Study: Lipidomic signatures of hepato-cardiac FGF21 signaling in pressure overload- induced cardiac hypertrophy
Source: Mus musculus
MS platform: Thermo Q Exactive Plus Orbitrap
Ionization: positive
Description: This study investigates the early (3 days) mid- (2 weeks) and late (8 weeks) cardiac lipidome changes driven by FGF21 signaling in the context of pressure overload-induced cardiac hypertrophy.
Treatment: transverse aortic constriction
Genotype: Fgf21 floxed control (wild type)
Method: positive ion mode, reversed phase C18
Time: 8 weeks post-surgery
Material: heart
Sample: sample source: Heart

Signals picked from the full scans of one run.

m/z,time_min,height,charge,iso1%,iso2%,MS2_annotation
944.7718,15.16,2.2e7,-,-,-,TG 58:10; C61H98O6 [M+NH4]+
235.1918,15.16,4.7e6,-,-,-,
162.1119,15.19,1.2e6,-,-,-,
946.7863,15.28,9.0e6,-,-,-,
896.7713,15.40,5.4e7,1,62,-,TG 54:6; C57H98O6 [M+NH4]+
870.7558,15.40,9.9e6,-,-,-,TG 52:5; C55H96O6 [M+NH4]+
946.7871,15.43,2.3e7,1,64,-,
1018.8448,15.43,1.1e7,1,68,-,
1044.8605,15.43,7.6e6,1,71,-,
988.8343,15.43,6.3e6,-,-,-,
963.8216,15.43,6.0e6,-,-,-,
235.1918,15.43,5.3e6,-,-,-,
264.2182,15.43,4.0e6,-,-,-,
972.8027,15.46,1.5e6,1,57,-,
922.7875,15.55,1.5e7,-,-,-,TG 56:7; C59H100O6 [M+NH4]+
948.7996,15.55,7.2e6,1,73,-,
1020.8596,15.55,4.8e6,1,73,-,
964.8345,15.55,4.6e6,1,70,-,
1046.8729,15.55,2.5e6,-,-,-,
990.8470,15.55,2.1e6,-,-,-,
846.7560,15.64,7.4e6,-,-,-,TG 50:3; C53H96O6 [M+NH4]+
252.1231,15.64,3.6e6,-,-,-,
572.4376,15.64,2.8e6,-,-,-,C28H62NO10+
229.1741,15.64,2.4e6,-,-,-,
800.7252,15.64,1.4e6,-,-,-,
176.0709,15.64,1.2e6,-,-,-,
290.1864,15.64,1.1e6,-,-,-,
898.7870,15.67,1.2e8,1,63,-,TG 54:5; C57H100O6 [M+NH4]+
203.1545,15.67,9.0e7,-,-,-,C13H19N2+
872.7717,15.67,8.9e7,-,-,-,
221.1762,15.67,5.1e6,-,-,-,C12H21N4+
264.2182,15.67,4.6e6,-,-,-,
214.1552,15.67,4.3e6,-,-,-,
186.1239,15.67,4.0e6,-,-,-,
304.2496,15.67,3.6e6,-,-,-,
528.4115,15.67,2.3e6,-,-,-,
200.1397,15.67,2.2e6,-,-,-,
484.3849,15.67,2.2e6,-,-,-,
816.7205,15.67,1.6e6,-,-,-,
179.1374,15.67,1.5e6,-,-,-,
207.1605,15.67,1.5e6,-,-,-,
238.2026,15.67,1.3e6,-,-,-,
209.1844,15.67,1.2e6,-,-,-,
285.3344,15.67,1.1e6,-,-,-,
922.7871,15.70,1.5e7,1,63,-,
896.7716,15.70,8.0e6,-,-,-,TG 54:6; C57H98O6 [M+NH4]+
1022.8750,15.70,2.0e6,-,-,-,
792.5692,15.70,1.7e6,1,50,-,
966.8500,15.73,1.6e6,-,-,-,
950.8174,15.82,1.9e6,-,-,-,
162.1126,15.82,1.5e6,-,-,-,
836.5954,15.88,1.3e6,-,-,-,
848.7714,15.91,2.9e7,-,-,-,TG 50:2; C53H98O6 [M+NH4]+
271.2017,15.91,1.3e6,-,-,-,
900.8024,15.93,3.9e7,1,61,-,
926.8177,15.93,6.6e6,-,-,-,TG 56:5; C59H104O6 [M+NH4]+
235.1918,15.93,4.8e6,1,15,-,
440.3585,15.93,1.5e6,-,-,-,
162.1125,16.17,1.4e6,-,-,-,
177.1237,16.44,2.5e6,-,-,-,
222.1679,16.65,1.2e6,-,-,-,
162.1123,16.83,1.4e6,-,-,-,
264.2182,16.89,3.1e6,-,-,-,
221.1762,17.01,4.1e6,-,-,-,
216.1597,17.57,1.6e6,-,-,-,
162.1126,17.57,1.5e6,-,-,-,
221.1762,17.80,4.1e6,-,-,-,
236.1651,17.83,2.2e6,-,-,-,
162.1125,17.83,1.4e6,-,-,-,
264.2183,18.07,3.4e6,-,-,-,
221.1761,18.19,4.2e6,-,-,-,
203.1183,18.34,1.0e6,-,-,-,
297.1808,18.42,1.7e6,-,-,-,
257.1860,18.45,3.6e6,-,-,-,
251.1391,18.45,1.1e6,-,-,-,
225.1792,18.48,3.5e6,-,-,-,
266.1387,18.48,1.3e6,-,-,-,
264.2182,18.51,3.5e6,-,-,-,
748.5428,18.51,2.0e6,-,-,-,
293.2165,18.51,1.7e6,-,-,-,
163.1312,18.51,1.4e6,-,-,-,
154.0865,18.51,1.2e6,-,-,-,
221.1761,18.58,4.8e6,-,-,-,C12H21N4+
543.3835,18.58,1.5e6,-,-,-,
283.1652,18.58,1.2e6,-,-,-,
168.1022,18.58,1.2e6,-,-,-,
185.1731,18.58,1.0e6,-,-,-,
176.1436,18.61,2.2e7,-,-,-,C12H18N+
347.2918,18.61,3.6e6,1,22,-,
272.2219,18.61,3.0e6,-,-,-,
307.2684,18.61,2.7e6,-,-,-,
557.3991,18.61,2.1e6,-,-,-,
162.1125,18.61,1.6e6,-,-,-,
261.1234,18.61,1.2e6,-,-,-,
174.1128,18.63,4.9e6,-,-,-,
296.2219,18.63,2.6e6,-,-,-,
660.4902,18.63,2.6e6,1,37,-,
296.2331,18.63,1.5e6,-,-,-,
279.1704,18.63,1.3e6,-,-,-,
616.4639,18.66,2.8e6,-,-,-,C30H66NO11+
